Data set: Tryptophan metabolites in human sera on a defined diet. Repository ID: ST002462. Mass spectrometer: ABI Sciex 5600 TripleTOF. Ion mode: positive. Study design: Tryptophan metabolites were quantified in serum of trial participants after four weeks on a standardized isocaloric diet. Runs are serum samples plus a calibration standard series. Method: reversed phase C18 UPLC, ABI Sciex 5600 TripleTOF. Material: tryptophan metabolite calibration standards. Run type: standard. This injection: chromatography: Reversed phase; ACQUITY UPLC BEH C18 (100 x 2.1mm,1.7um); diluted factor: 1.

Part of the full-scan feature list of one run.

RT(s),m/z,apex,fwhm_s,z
895,91.512,2.2e2,9,-
895,191.126,2.2e2,16,-
895,187.079,2.0e2,23,-
895,101.972,1.9e2,11,-
895,167.052,1.9e2,16,-
895,209.143,1.8e2,12,-
895,193.179,1.7e2,32,-
895,117.970,1.7e2,23,-
895,121.039,1.7e2,16,-
895,343.173,1.7e2,28,-
895,367.344,1.6e2,14,-
895,241.137,1.6e2,25,-
895,95.093,1.5e2,11,-
895,158.096,1.5e2,11,-
895,358.249,1.5e2,21,-
895,116.152,1.4e2,11,-
895,137.127,1.4e2,9,-
895,113.143,1.4e2,16,-
895,145.137,1.3e2,18,-
895,223.158,1.3e2,14,-
895,97.073,1.2e2,32,-
895,120.092,1.2e2,12,-
895,84.952,1.1e2,16,-
895,258.128,1.1e2,14,-
895,181.142,9.0e1,16,-
895,112.061,8.9e1,16,-
895,126.069,8.8e1,28,-
895,105.963,8.1e1,12,-
895,139.053,7.9e1,28,-
895,135.092,7.8e1,23,-
895,148.101,7.6e1,39,-
895,157.139,7.0e1,37,-
895,129.103,6.3e1,21,-
897,443.299,1.2e2,9,-
897,111.126,7.2e1,18,-
897,233.131,5.6e1,21,-
899,188.076,2.2e2,11,-
899,341.135,2.1e2,30,-
899,297.277,2.1e2,18,-
899,237.142,1.9e2,34,-
899,185.135,1.9e2,28,-
899,262.176,1.8e2,21,-
899,265.287,1.8e2,14,-
899,194.140,1.7e2,39,-
899,270.310,1.7e2,21,-
899,313.311,1.6e2,14,-
899,350.299,1.5e2,23,-
899,329.237,1.4e2,28,-
899,332.157,1.4e2,34,-
899,137.074,1.2e2,18,-
899,268.136,1.2e2,51,-
899,312.224,1.2e2,11,-
899,278.245,1.0e2,23,-
899,327.183,9.2e1,37,-
899,193.105,9.2e1,14,-
899,214.114,8.7e1,23,-
899,263.158,8.3e1,23,-
899,229.169,7.8e1,18,-
899,279.263,7.4e1,21,-
899,130.172,6.5e1,39,-
899,143.120,5.9e1,34,-
902,257.166,1.3e2,30,-
906,209.213,8.4e1,18,-
906,151.128,8.3e1,44,-
906,223.194,7.7e1,28,-
906,351.143,7.5e1,37,-
911,341.346,2.1e2,16,-
911,70.996,1.8e2,14,-
911,365.184,1.3e2,16,-
911,196.126,1.2e2,23,-
911,197.103,1.1e2,14,-
911,345.283,1.1e2,21,-
911,243.151,1.1e2,21,-
911,277.213,1.0e2,39,-
911,113.045,8.8e1,41,-
911,147.129,8.8e1,55,-
911,151.146,7.5e1,16,-
911,141.106,6.9e1,14,-
911,153.069,6.9e1,16,-
911,135.057,6.7e1,30,-
911,107.094,6.5e1,14,-
911,162.143,6.1e1,18,-
911,56.968,5.7e1,34,-
911,155.122,5.6e1,23,-
911,111.054,5.5e1,18,-
913,171.159,1.7e2,14,-
913,209.103,1.3e2,87,-
913,191.126,1.1e2,30,-
913,184.906,1.0e2,9,-
913,461.387,9.7e1,71,-
913,237.174,9.2e1,44,-
913,213.207,7.7e1,14,-
913,353.202,7.2e1,9,-
913,123.056,4.9e1,28,-
915,74.065,1.1e2,48,-
915,185.174,7.8e1,21,-
918,301.113,9.2e1,37,-
918,147.105,8.1e1,16,-
918,233.105,6.8e1,23,-
920,137.125,4.9e1,18,-
925,237.135,1.2e2,18,-
925,209.139,8.0e1,18,-
925,59.054,5.5e1,18,-
929,87.069,6.1e1,14,-
934,145.969,1.8e2,28,-
934,84.051,1.5e2,25,-
934,125.104,1.5e2,28,-
934,199.190,1.4e2,23,-
934,165.107,1.1e2,18,-
934,187.119,1.0e2,21,-
934,302.179,9.5e1,18,-
934,171.166,9.1e1,18,-
934,144.996,8.7e1,44,-
934,139.089,7.8e1,23,-
934,110.070,7.8e1,18,-
934,281.137,7.7e1,30,-
934,141.104,7.6e1,14,-
934,149.073,7.6e1,25,-
934,381.240,7.4e1,23,-
934,95.057,7.0e1,14,-
936,164.160,2.1e2,23,-
936,241.135,1.3e2,25,-
938,295.187,2.0e2,78,-
938,279.128,1.9e2,18,-
938,70.996,1.8e2,18,-
938,341.137,1.7e2,18,-
938,113.143,1.7e2,21,-
938,323.186,1.6e2,41,-
938,138.991,1.6e2,25,-
938,356.339,1.4e2,14,-
938,223.124,1.4e2,37,-
938,427.300,1.4e2,23,-
938,128.972,1.3e2,11,-
938,306.198,1.3e2,28,-
938,253.210,1.2e2,117,-
938,221.178,1.2e2,28,-
938,88.119,1.2e2,21,-
938,53.847,1.2e2,21,-
938,61.011,1.1e2,28,-
938,201.096,1.1e2,23,-
938,125.976,1.1e2,14,-
938,51.013,1.1e2,23,-
938,313.312,1.1e2,14,-
938,197.102,1.1e2,16,-
938,351.224,1.0e2,21,-
938,149.108,1.0e2,30,-
938,52.009,1.0e2,30,-
938,329.199,9.9e1,25,-
938,257.278,9.8e1,46,-
938,367.221,9.7e1,32,-
938,243.914,9.5e1,34,-
938,79.027,9.5e1,25,-
938,174.099,9.3e1,25,-
938,235.160,9.2e1,21,-
938,56.015,8.9e1,23,-
938,57.056,8.7e1,34,-
938,353.199,8.2e1,37,-
938,271.296,8.1e1,23,-
938,105.963,7.9e1,57,-
938,132.078,7.7e1,25,-
938,111.090,7.7e1,14,-
938,243.149,7.6e1,18,-
938,99.053,7.6e1,18,-
938,86.067,7.3e1,16,-
938,81.075,6.9e1,30,-
938,79.005,6.5e1,41,-
938,134.084,6.4e1,25,-
938,87.943,6.3e1,16,-
938,93.077,6.1e1,48,-
938,64.009,5.2e1,11,-
941,103.964,2.2e2,16,-
941,140.082,2.2e2,18,-
941,140.002,2.2e2,23,-
941,127.973,2.2e2,11,-
941,153.143,2.2e2,16,-
941,91.061,2.1e2,21,-
941,237.138,2.1e2,18,-
941,97.962,2.1e2,23,-
941,91.512,2.0e2,25,-
941,158.169,2.0e2,11,-
941,141.997,2.0e2,16,-
941,99.957,1.9e2,11,-
941,144.011,1.9e2,9,-
941,249.139,1.9e2,11,-
941,94.072,1.8e2,23,-
941,193.179,1.8e2,11,-
941,193.143,1.8e2,32,-
941,166.007,1.7e2,16,-
941,155.097,1.6e2,18,-
941,130.978,1.5e2,23,-
941,309.170,1.5e2,78,-
941,133.943,1.5e2,23,-
941,193.105,1.4e2,18,-
941,339.313,1.4e2,23,-
941,102.135,1.4e2,18,-
941,185.113,1.3e2,25,-
941,332.250,1.2e2,12,-
941,144.115,1.2e2,23,-
941,139.052,1.2e2,7,-
941,178.143,1.1e2,23,-
941,170.114,1.1e2,46,-
941,83.055,1.1e2,16,-
941,97.109,9.9e1,18,-
941,113.070,9.8e1,18,-
941,363.117,9.6e1,18,-
941,113.044,8.9e1,11,-
941,175.167,8.9e1,37,-
943,96.969,2.0e2,28,-
943,188.075,2.0e2,103,-
943,311.292,1.8e2,14,-
943,92.044,1.7e2,21,-
943,451.223,1.7e2,12,-
943,157.101,1.4e2,78,-
943,169.103,1.3e2,41,-
943,129.066,1.3e2,28,-
943,85.947,1.3e2,34,-
943,95.093,1.2e2,23,-
943,125.997,9.1e1,25,-
943,215.114,9.1e1,25,-
943,110.019,8.1e1,23,-
943,203.076,8.1e1,28,-
943,97.073,7.2e1,23,-
943,66.038,6.5e1,25,-
943,223.196,5.8e1,25,-
943,117.945,5.0e1,34,-
945,300.181,2.2e2,64,-
945,275.194,1.6e2,14,-
945,183.097,1.6e2,30,-
945,420.369,1.6e2,18,-
945,117.970,1.6e2,30,-
945,213.170,1.3e2,34,-
945,204.160,1.2e2,34,-
945,168.091,1.2e2,32,-
945,277.176,1.2e2,62,-
945,269.167,1.1e2,32,-
945,277.213,1.0e2,14,-
945,179.089,9.3e1,16,-
945,233.127,9.2e1,23,-
945,147.128,8.1e1,39,-
945,192.159,8.1e1,37,-
945,100.084,7.8e1,25,-
945,167.122,7.8e1,16,-
945,145.138,7.7e1,16,-
945,101.068,7.3e1,34,-
945,105.043,5.8e1,21,-
948,56.968,5.0e1,23,-
950,197.137,1.4e2,25,-
950,185.005,8.7e1,62,-
950,140.107,8.2e1,25,-
950,158.133,8.0e1,16,-
950,171.164,6.9e1,9,-
952,258.129,1.0e2,34,-
952,223.156,8.7e1,32,-
955,81.056,7.7e1,37,-
955,155.085,5.7e1,25,-
957,135.057,7.9e1,34,-
959,285.313,2.0e2,21,-
959,235.154,1.0e2,25,-
959,152.087,6.2e1,9,-
959,95.057,5.3e1,14,-
961,179.126,1.5e2,28,-
961,271.151,1.5e2,14,-
961,171.098,1.3e2,44,-
961,227.156,1.3e2,18,-
961,111.092,9.8e1,18,-
961,163.092,8.3e1,39,-
964,267.300,2.2e2,18,-
964,233.139,1.3e2,18,-
964,257.167,1.3e2,30,-
964,195.141,1.0e2,18,-
964,262.171,9.8e1,16,-
964,280.194,9.8e1,16,-
964,240.223,9.4e1,28,-
964,158.102,9.0e1,30,-
964,297.168,8.3e1,23,-
964,288.957,7.9e1,28,-
964,355.112,7.7e1,21,-
964,87.069,6.3e1,34,-
964,133.114,5.8e1,25,-
966,207.160,1.2e2,18,-
966,81.076,5.6e1,25,-
968,327.121,2.0e2,9,-
968,220.205,1.8e2,16,-
968,237.138,1.7e2,25,-
968,187.080,1.6e2,28,-
968,277.173,1.6e2,14,-
968,271.147,1.4e2,23,-
968,249.139,1.4e2,18,-
968,235.158,1.3e2,83,-
968,211.193,1.3e2,51,-
968,255.262,1.3e2,14,-
968,209.104,1.3e2,39,-
968,443.393,1.3e2,25,-
968,374.358,1.3e2,16,-
968,257.278,1.2e2,18,-
968,490.427,1.2e2,37,-
968,331.253,1.1e2,28,-
968,327.183,1.1e2,39,-
968,253.133,1.1e2,28,-
968,141.008,9.9e1,34,-
968,437.404,9.7e1,14,-
968,249.212,9.5e1,23,-
968,350.301,8.9e1,16,-
968,174.101,7.2e1,28,-
968,412.012,7.2e1,16,-
968,186.241,6.3e1,37,-
968,56.016,6.2e1,32,-
968,56.968,6.1e1,14,-
971,275.198,2.1e2,18,-
971,220.137,2.0e2,41,-
971,373.320,1.5e2,23,-
971,265.136,1.4e2,9,-
971,227.227,1.4e2,23,-
971,405.327,1.2e2,53,-
971,327.219,1.2e2,32,-
971,191.127,1.1e2,41,-
971,293.243,1.0e2,18,-
971,252.156,8.8e1,16,-
971,193.105,8.7e1,30,-
971,259.198,8.0e1,16,-
971,157.137,7.7e1,30,-
971,281.207,7.1e1,11,-
971,83.066,5.5e1,18,-
973,196.125,1.3e2,37,-
973,407.337,1.2e2,16,-
973,209.136,5.2e1,16,-
975,355.301,1.5e2,12,-
975,218.136,1.3e2,34,-
975,237.173,7.3e1,16,-
975,421.382,7.0e1,32,-
978,365.186,1.7e2,28,-
978,385.233,1.5e2,14,-
978,199.192,1.5e2,23,-
978,275.194,1.3e2,14,-
978,54.036,1.3e2,78,-
978,221.139,1.1e2,57,-
978,193.179,1.1e2,55,-
978,266.208,8.9e1,21,-
978,133.942,8.3e1,14,-
978,295.153,8.1e1,16,-
978,109.074,8.1e1,18,-
978,205.086,7.6e1,18,-
978,137.109,7.4e1,18,-
978,395.380,7.1e1,16,-
978,135.938,5.8e1,16,-
980,97.072,6.7e1,18,-
982,161.029,6.9e1,28,-
984,197.101,1.4e2,21,-
984,291.194,1.2e2,57,-
984,168.093,1.0e2,32,-
984,149.108,7.1e1,21,-
987,258.127,1.0e2,30,-
987,175.166,9.2e1,23,-
989,323.185,1.6e2,34,-
989,302.182,1.2e2,32,-
989,262.177,1.1e2,14,-
989,211.135,1.1e2,16,-
989,139.053,1.0e2,25,-
989,241.132,9.3e1,12,-
989,138.141,8.8e1,30,-
989,225.134,8.1e1,21,-
989,84.952,6.4e1,21,-
989,95.057,6.0e1,18,-
989,192.122,4.7e1,14,-
991,293.172,2.0e2,18,-
991,341.198,1.7e2,12,-
991,359.344,1.7e2,18,-
991,383.340,1.5e2,16,-
991,383.222,1.4e2,18,-
991,169.104,1.3e2,39,-
991,215.114,1.1e2,21,-
991,339.311,1.1e2,11,-
991,165.107,1.1e2,21,-
991,184.908,1.0e2,14,-
991,365.202,9.6e1,16,-
991,231.109,7.9e1,16,-
991,140.108,7.8e1,18,-
991,252.184,7.7e1,23,-
991,135.057,7.7e1,25,-
991,52.009,4.6e1,39,-
994,128.971,9.0e1,21,-
994,105.079,5.4e1,21,-
996,226.205,2.0e2,48,-
996,195.142,1.9e2,18,-
996,350.231,1.8e2,28,-
996,357.327,1.6e2,23,-
996,234.119,1.6e2,60,-
996,242.148,1.5e2,18,-
996,255.264,1.4e2,16,-
996,245.128,1.4e2,18,-
996,291.158,1.4e2,14,-
996,285.165,1.3e2,25,-
996,269.133,1.3e2,9,-
996,204.159,1.2e2,11,-
996,281.205,1.2e2,18,-
996,255.151,1.2e2,18,-
996,137.072,1.2e2,16,-
996,363.125,1.1e2,16,-
996,117.080,1.1e2,16,-
996,249.213,1.1e2,9,-
